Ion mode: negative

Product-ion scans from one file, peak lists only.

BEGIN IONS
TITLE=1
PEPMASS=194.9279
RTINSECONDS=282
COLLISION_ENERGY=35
96.9855 999
END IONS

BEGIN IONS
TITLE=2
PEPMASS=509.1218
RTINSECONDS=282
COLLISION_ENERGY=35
428.7649 52
412.1469 35
411.1437 231
410.7998 45
389.8027 999
388.7888 109
254.8765 93
END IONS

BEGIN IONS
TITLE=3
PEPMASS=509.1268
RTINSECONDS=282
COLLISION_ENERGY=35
428.7701 59
411.1485 61
410.8045 40
389.8078 999
388.7939 90
254.8818 105
END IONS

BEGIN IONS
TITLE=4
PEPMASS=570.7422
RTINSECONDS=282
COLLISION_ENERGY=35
472.7396 999
END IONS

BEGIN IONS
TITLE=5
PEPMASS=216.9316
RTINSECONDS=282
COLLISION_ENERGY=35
96.9876 999
END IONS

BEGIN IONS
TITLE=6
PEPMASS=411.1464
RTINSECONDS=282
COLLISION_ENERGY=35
368.1105 48
353.0404 52
331.9814 58
331.7963 53
282.0903 228
268.8554 45
135.0599 39
134.0567 999
128.0443 727
END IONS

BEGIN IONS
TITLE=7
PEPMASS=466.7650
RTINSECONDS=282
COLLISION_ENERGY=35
368.8033 999
END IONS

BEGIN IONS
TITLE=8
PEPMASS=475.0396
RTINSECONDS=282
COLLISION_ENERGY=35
412.8015 106
396.1144 83
396.0148 481
376.8012 999
374.8051 318
356.0974 117
355.0887 159
299.0061 743
294.9737 276
230.0123 131
END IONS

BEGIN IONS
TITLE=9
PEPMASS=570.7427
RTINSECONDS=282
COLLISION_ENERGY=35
472.7098 999
END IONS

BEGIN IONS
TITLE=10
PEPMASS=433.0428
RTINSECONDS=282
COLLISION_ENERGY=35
387.9089 174
371.1089 309
353.0981 112
314.0957 98
313.0924 999
312.9961 72
304.1513 116
238.8908 306
213.1241 175
175.0241 70
END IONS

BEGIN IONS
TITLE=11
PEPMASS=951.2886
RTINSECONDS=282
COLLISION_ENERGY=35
854.3226 489
853.3189 999
661.1950 46
660.1910 304
389.0585 31
388.0545 395
END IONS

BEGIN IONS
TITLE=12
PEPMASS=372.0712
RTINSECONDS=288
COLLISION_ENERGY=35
300.0487 264
282.0382 122
275.0962 94
274.8242 194
274.0928 999
273.8265 56
184.0611 38
END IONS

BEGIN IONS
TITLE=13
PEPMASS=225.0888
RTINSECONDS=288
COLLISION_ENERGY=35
182.0557 84
181.0657 999
END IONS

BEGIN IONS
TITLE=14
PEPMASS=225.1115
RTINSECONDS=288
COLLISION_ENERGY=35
206.8876 44
197.0877 53
182.1200 87
181.1164 999
179.0740 460
161.0616 57
143.0496 36
119.0472 57
96.0555 39
89.0337 128
END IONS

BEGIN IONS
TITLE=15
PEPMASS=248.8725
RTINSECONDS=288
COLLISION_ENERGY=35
168.8297 999
END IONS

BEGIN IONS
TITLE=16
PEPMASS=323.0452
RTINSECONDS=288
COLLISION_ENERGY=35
243.0871 50
242.8501 86
234.0154 46
233.0122 672
232.8741 98
196.0693 84
195.0659 999
END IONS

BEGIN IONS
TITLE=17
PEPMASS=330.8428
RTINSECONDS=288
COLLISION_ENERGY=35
312.7914 460
232.8443 999
END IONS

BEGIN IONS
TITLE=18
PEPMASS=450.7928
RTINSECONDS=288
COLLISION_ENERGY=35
352.7464 267
330.8309 999
END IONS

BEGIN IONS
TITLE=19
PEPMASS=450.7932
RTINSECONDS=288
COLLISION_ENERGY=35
352.7618 258
330.7795 999
END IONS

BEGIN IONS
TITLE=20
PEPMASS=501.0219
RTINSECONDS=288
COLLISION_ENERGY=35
457.0294 156
456.0229 270
425.0046 270
421.7528 54
420.8841 93
412.0285 153
411.0254 999
381.9216 121
380.8228 73
351.0564 106
END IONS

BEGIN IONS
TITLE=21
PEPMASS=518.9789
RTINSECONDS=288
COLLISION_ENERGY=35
440.0236 214
439.8569 59
439.7166 99
439.0208 999
438.7100 96
378.0799 46
338.9378 42
325.0538 46
276.9373 40
222.9266 36
END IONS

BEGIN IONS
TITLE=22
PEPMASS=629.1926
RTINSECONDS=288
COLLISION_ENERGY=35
532.2261 172
531.7007 227
531.2232 999
509.7185 287
END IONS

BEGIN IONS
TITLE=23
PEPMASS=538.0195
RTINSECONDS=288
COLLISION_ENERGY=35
493.0162 139
492.0125 999
458.8619 39
438.9857 35
396.7874 47
232.8740 58
END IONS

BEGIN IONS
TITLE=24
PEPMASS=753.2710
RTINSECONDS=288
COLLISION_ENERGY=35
709.2124 61
463.0434 113
462.0691 999
END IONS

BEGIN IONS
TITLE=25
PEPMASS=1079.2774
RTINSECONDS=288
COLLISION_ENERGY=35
982.2168 284
981.2579 999
END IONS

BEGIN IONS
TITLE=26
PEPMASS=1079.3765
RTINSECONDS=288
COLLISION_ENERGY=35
982.2442 365
981.2604 999
END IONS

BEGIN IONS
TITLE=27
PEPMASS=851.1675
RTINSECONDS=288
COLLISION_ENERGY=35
754.1990 179
753.1958 999
560.0678 157
463.1041 75
462.1006 712
388.0543 42
END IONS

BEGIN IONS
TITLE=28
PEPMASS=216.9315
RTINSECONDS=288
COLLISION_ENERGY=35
96.8836 999
END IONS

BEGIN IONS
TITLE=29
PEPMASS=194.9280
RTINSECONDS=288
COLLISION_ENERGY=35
96.9040 999
END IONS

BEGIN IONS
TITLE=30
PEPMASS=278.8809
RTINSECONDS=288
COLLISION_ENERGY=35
232.8623 999
232.8576 250
END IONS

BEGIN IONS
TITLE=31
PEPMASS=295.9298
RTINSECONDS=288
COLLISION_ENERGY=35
277.9181 139
251.9390 621
227.9968 208
216.9800 150
209.8923 267
207.9494 993
195.8766 935
164.0573 150
151.8868 999
124.0070 145
END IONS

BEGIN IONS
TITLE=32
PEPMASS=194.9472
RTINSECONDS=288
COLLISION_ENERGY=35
96.8978 999
END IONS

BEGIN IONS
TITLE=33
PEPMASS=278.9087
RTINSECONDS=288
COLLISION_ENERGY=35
232.8253 139
232.8204 999
END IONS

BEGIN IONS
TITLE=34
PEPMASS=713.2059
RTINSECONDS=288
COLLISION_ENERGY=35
614.7043 143
585.0418 42
532.0151 158
422.0691 38
421.0653 101
357.1016 105
356.0983 999
END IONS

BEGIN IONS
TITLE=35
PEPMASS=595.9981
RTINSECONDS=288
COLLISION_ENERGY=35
577.9966 41
515.9923 49
477.1245 92
476.0469 231
467.8341 105
445.8841 68
378.0806 58
365.9270 223
230.0122 35
216.9090 999
END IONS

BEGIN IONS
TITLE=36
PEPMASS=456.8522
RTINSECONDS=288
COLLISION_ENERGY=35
358.8772 184
358.8725 35
336.8920 212
336.8872 46
216.9321 151
216.9293 999
END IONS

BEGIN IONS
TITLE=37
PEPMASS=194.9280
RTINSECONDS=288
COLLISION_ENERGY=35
96.9276 999
END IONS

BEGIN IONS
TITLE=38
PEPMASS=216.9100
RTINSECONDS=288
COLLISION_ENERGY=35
96.9122 999
END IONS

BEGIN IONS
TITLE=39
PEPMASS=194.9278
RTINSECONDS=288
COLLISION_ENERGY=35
96.9597 999
END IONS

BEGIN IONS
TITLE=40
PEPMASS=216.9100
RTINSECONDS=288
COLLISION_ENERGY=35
97.0024 999
END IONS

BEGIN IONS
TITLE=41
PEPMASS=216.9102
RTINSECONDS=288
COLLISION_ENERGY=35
96.8778 999
END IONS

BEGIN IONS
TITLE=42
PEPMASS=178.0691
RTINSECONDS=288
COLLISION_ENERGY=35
133.9829 999
END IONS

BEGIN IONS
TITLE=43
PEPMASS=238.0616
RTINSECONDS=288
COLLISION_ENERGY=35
218.9050 35
193.9154 34
124.0177 999
96.9679 46
END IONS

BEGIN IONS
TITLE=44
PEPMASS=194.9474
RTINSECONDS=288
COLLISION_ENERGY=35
150.0444 41
96.8783 999
END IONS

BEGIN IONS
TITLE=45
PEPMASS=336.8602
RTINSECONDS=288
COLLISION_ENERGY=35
216.8508 999
END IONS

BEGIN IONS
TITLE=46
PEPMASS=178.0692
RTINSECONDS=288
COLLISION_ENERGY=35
135.0820 30
134.0853 126
134.0816 999
END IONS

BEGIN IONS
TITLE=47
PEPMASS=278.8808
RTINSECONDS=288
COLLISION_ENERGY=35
232.8887 999
END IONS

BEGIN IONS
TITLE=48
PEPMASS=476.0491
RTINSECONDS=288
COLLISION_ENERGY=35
378.0802 202
357.1020 114
356.0983 999
348.8932 57
337.0772 54
325.9032 343
300.0157 252
299.0063 55
294.9743 160
209.8924 118
END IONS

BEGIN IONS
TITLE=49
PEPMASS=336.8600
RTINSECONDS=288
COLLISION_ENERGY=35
216.8393 999
END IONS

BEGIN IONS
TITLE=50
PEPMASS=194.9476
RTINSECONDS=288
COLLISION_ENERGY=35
180.0134 457
177.0064 86
176.9328 104
176.8132 120
151.0789 88
151.0397 491
150.1033 999
150.0501 603
150.0298 770
138.0026 186
END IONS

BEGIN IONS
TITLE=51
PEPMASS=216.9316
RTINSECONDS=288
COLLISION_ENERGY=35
97.0151 999
END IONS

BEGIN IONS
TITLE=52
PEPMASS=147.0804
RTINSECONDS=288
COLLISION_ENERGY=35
129.0675 433
129.0311 67
101.0698 44
89.0323 999
87.0165 186
85.0370 37
75.0517 61
73.0359 131
71.0564 37
71.0201 214
END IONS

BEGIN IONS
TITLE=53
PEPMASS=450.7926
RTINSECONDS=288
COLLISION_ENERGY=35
352.7778 272
330.8070 999
END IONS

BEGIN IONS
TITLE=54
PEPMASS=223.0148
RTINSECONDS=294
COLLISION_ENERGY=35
192.9407 999
END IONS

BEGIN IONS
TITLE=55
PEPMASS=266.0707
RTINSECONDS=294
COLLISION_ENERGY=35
250.0629 69
223.1168 106
223.1025 173
221.9805 62
169.0940 88
151.0227 311
145.0475 62
138.0201 61
124.0047 999
96.9582 293
END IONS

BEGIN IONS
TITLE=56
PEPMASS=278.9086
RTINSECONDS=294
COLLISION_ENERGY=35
232.7894 999
END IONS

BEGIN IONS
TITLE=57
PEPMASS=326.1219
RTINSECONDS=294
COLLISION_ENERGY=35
309.0188 92
282.8814 110
246.8759 81
245.8683 64
235.8961 101
209.9139 218
195.0858 87
175.0428 580
113.0366 999
95.0241 95
END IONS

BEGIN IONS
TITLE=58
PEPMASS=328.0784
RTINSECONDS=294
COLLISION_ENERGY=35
133.9950 999
END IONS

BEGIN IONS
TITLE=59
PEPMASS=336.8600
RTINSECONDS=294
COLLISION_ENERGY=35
216.9220 999
END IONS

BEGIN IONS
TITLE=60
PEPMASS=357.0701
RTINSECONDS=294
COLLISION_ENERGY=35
180.9759 999
END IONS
